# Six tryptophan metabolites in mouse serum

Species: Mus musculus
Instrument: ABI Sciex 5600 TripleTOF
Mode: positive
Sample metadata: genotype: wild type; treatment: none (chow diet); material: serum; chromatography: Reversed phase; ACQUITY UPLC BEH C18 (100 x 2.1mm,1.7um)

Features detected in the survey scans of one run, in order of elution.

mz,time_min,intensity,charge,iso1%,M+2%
294.8622,0.22,1.5e2,-,-,-
296.8589,0.22,9.8e1,-,-,-
411.7521,0.22,9.2e1,-,-,-
274.0910,0.22,8.1e1,-,-,-
174.9881,0.22,6.7e1,-,-,-
287.8563,0.22,3.9e1,-,-,-
223.9056,0.26,6.1e1,-,-,-
61.0285,0.30,3.4e1,-,-,-
144.9569,0.35,5.0e1,-,-,-
519.1350,0.35,4.7e1,-,-,-
400.7538,0.39,6.1e1,-,-,-
173.0759,0.39,4.6e1,-,-,-
261.1244,0.43,8.9e1,-,-,-
183.0733,0.43,6.6e1,-,-,-
392.8119,0.43,6.4e1,-,-,-
98.9698,0.43,6.2e1,-,-,-
279.8609,0.43,5.6e1,-,-,-
385.3129,0.43,4.2e1,-,-,-
171.1005,0.48,7.0e1,-,-,-
148.9317,0.48,6.1e1,-,-,-
234.9462,0.48,5.8e1,-,-,-
185.9278,0.48,5.3e1,-,-,-
164.9216,0.48,3.7e1,-,-,-
237.9401,0.48,3.5e1,-,-,-
413.2683,0.52,1.1e2,-,-,-
242.8841,0.52,5.6e1,-,-,-
129.1016,0.52,3.8e1,-,-,-
177.9105,0.56,6.0e1,-,-,-
255.8323,0.56,4.2e1,-,-,-
393.2986,0.61,1.1e2,-,-,-
312.8311,0.61,1.1e2,-,-,-
412.7672,0.61,6.2e1,-,-,-
276.9036,0.65,1.3e2,-,-,-
275.1595,0.65,1.2e2,-,-,-
371.3147,0.65,9.7e1,-,-,-
437.3432,0.65,8.2e1,-,-,-
236.8319,0.65,7.4e1,-,-,-
219.1738,0.65,6.2e1,-,-,-
175.9745,0.65,4.6e1,-,-,-
341.8479,0.69,4.3e1,-,-,-
